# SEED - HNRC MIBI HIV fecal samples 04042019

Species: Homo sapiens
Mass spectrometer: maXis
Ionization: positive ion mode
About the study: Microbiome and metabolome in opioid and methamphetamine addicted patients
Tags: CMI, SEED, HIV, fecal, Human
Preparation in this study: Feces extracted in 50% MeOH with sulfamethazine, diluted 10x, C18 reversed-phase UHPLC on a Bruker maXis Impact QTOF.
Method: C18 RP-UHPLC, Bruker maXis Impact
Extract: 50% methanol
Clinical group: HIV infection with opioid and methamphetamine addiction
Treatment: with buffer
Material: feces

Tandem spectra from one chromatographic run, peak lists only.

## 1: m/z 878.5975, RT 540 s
mass: [254.2118, 536.5044, 537.5084, 554.5125, 555.5213, 857.6154, 878.5978]
relInt: [1, 1, 1, 1, 1, 1, 100]

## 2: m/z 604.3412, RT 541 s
mass: [89.0587, 121.0650, 147.0824, 149.0987, 177.1260, 233.1891, 234.1958, 277.2165, 407.2099, 449.2890, 450.2913, 475.3034, 493.3151, 494.3168, 519.3300, 537.3385, 538.3396, 572.3574, 572.8576, 581.3682, 582.3663, 604.3416]
relInt: [1, 2, 1, 1, 1, 3, 1, 2, 1, 2, 1, 1, 2, 1, 1, 3, 1, 2, 1, 3, 2, 100]

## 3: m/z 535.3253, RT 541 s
mass: [80.9496, 121.0662, 223.0652, 242.8495, 281.3030, 282.2809, 299.3048, 463.2635, 495.3010, 496.3065, 535.3239]
relInt: [7, 4, 5, 5, 4, 21, 5, 7, 69, 16, 100]

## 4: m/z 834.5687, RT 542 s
mass: [254.2124, 255.2155, 776.5454, 777.5473, 834.5709]
relInt: [1, 1, 2, 2, 100]

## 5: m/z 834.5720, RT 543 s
mass: [254.2140, 255.2128, 361.2326, 581.3657, 776.5417, 777.5399, 778.5543, 813.5988, 818.4713, 831.5455, 834.5711]
relInt: [1, 1, 1, 1, 4, 4, 1, 1, 1, 1, 100]

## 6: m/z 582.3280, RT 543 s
mass: [121.0653, 147.0794, 228.1502, 233.1909, 277.2208, 405.2648, 449.2867, 450.2906, 471.2728, 475.3067, 493.3180, 494.3130, 519.3280, 526.7757, 537.3384, 538.3458, 550.3436, 550.8496, 559.3195, 563.3581, 579.3570, 582.3287]
relInt: [1, 1, 1, 3, 1, 1, 3, 1, 1, 1, 3, 1, 1, 1, 5, 1, 1, 1, 1, 1, 1, 100]

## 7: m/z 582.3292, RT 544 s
mass: [107.0480, 149.1315, 155.0642, 164.9221, 185.0784, 233.1907, 271.1541, 299.2019, 362.2031, 449.2882, 450.2901, 475.3005, 493.3158, 494.3143, 519.3338, 526.2729, 537.3390, 538.3491, 558.0135, 563.3469, 580.3573, 582.3288]
relInt: [1, 1, 1, 3, 1, 3, 1, 1, 1, 3, 1, 2, 4, 2, 1, 1, 5, 2, 1, 1, 1, 100]

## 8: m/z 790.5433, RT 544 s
mass: [254.2104, 488.2230, 790.5445]
relInt: [1, 1, 100]

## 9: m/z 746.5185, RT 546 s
mass: [164.9215, 222.8811, 254.2104, 255.2145, 414.3002, 746.5179]
relInt: [1, 1, 1, 1, 1, 100]

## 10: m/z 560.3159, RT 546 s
mass: [121.1029, 131.0854, 133.0878, 147.0862, 147.1184, 233.1880, 493.3128, 519.3430, 537.3474, 557.4566, 558.4451, 560.3160]
relInt: [3, 3, 3, 3, 4, 4, 8, 3, 9, 6, 3, 100]

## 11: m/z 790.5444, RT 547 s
mass: [164.9200, 222.8825, 326.8220, 729.5222, 730.5251, 790.5452]
relInt: [6, 5, 2, 2, 2, 100]

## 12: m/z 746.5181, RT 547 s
mass: [164.9205, 222.8789, 254.2129, 475.3108, 746.5185]
relInt: [1, 1, 1, 1, 100]

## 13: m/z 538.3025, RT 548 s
mass: [216.9209, 256.2639, 282.2800, 283.2768, 299.3047, 538.3055]
relInt: [17, 36, 100, 30, 23, 96]

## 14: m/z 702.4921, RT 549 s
mass: [412.2817, 449.2885, 702.4924]
relInt: [1, 1, 100]

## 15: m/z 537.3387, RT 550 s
mass: [142.0267, 185.8952, 242.8479, 281.2924, 282.2784, 283.2818, 299.3082, 497.2751, 537.3400]
relInt: [2, 2, 4, 4, 12, 3, 3, 2, 100]

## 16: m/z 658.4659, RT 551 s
mass: [184.8888, 357.2775, 405.2660, 406.2676, 546.3427, 619.4269, 655.4711, 656.4860, 658.4642]
relInt: [1, 1, 1, 1, 1, 1, 1, 1, 100]

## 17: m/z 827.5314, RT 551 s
mass: [117.0900, 164.9209, 566.5533, 772.5095, 825.5963, 827.5291]
relInt: [3, 3, 3, 2, 1, 100]

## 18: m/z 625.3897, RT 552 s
mass: [393.9720, 413.9754, 455.9863, 475.9944, 477.9895, 540.0053, 541.0085, 558.0178, 622.0285, 623.0309, 625.3907]
relInt: [3, 2, 2, 2, 5, 12, 2, 4, 100, 27, 9]

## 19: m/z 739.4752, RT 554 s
mass: [142.9394, 164.9211, 338.7935, 342.7741, 736.5288, 739.4745]
relInt: [2, 6, 2, 2, 4, 100]

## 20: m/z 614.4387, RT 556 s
mass: [190.9058, 614.4396]
relInt: [5, 100]

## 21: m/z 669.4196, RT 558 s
mass: [147.1166, 149.1351, 221.0846, 225.0406, 245.1496, 245.2296, 247.1672, 337.2536, 339.2641, 341.0173, 353.2499, 355.0675, 355.2621, 356.2673, 357.2796, 358.2804, 359.0279, 360.0312, 373.2759, 374.2715, 429.0927, 669.4176]
relInt: [4, 3, 7, 6, 3, 4, 6, 6, 4, 8, 3, 6, 70, 17, 15, 4, 14, 3, 8, 3, 3, 100]

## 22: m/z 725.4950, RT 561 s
mass: [123.1168, 133.0994, 412.2842, 414.3025, 446.2877, 723.4960, 725.4991]
relInt: [3, 3, 5, 3, 4, 7, 100]

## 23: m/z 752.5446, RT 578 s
mass: [413.2746, 414.3035, 435.2488, 436.2488, 470.2839, 581.4538, 582.4593, 625.4161, 626.4242, 677.5097, 695.5319, 696.5293, 715.4885, 717.5108, 719.5135, 734.5296, 749.5023, 750.5136, 752.5430]
relInt: [2, 2, 3, 2, 3, 3, 1, 2, 1, 2, 3, 1, 1, 4, 2, 2, 1, 1, 100]

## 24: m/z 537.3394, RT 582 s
mass: [142.9379, 236.2379, 237.2405, 256.2589, 264.2700, 281.2931, 282.2780, 283.2817, 299.3037, 355.0669, 499.2790, 500.2928, 537.3393]
relInt: [3, 3, 2, 1, 3, 3, 11, 2, 3, 1, 3, 1, 100]

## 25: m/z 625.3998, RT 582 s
mass: [393.9698, 455.9891, 475.9949, 477.9887, 540.0053, 558.0176, 622.0291, 623.0322, 625.3940]
relInt: [3, 2, 2, 5, 12, 3, 100, 23, 15]

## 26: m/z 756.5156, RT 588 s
mass: [476.2761, 477.2775, 753.5236, 753.6036, 754.5269, 756.5149]
relInt: [10, 3, 1, 1, 1, 100]

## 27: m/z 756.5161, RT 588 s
mass: [458.2729, 476.2743, 477.2783, 753.5332, 754.5352, 756.5140]
relInt: [1, 11, 3, 2, 1, 100]

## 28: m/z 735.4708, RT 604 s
mass: [209.1313, 325.2116, 337.2529, 355.2595, 397.2709, 412.2800, 413.2853, 419.2032, 419.2542, 420.2577, 421.2622, 436.2835, 669.4162, 677.5196, 678.5102, 697.4783, 698.4767, 699.4941, 700.4985, 701.4994, 718.5437, 732.5187]
relInt: [7, 11, 16, 8, 17, 22, 8, 7, 100, 24, 7, 9, 7, 33, 12, 33, 14, 89, 42, 8, 13, 10]

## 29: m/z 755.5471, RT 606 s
mass: [325.2102, 337.2551, 419.2518, 669.4787, 695.5162, 696.5325, 697.4692, 699.4968, 700.4924, 701.5073, 702.5021, 717.5101, 718.5220, 723.4520, 723.4962, 724.4948, 753.5896, 755.5462]
relInt: [1, 1, 3, 1, 1, 2, 1, 6, 3, 2, 1, 4, 2, 1, 3, 1, 1, 100]

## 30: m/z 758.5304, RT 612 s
mass: [464.2775, 476.2164, 476.2756, 477.2801, 481.3688, 627.4979, 755.5558, 756.5266, 758.5308]
relInt: [1, 1, 9, 2, 1, 1, 1, 2, 100]
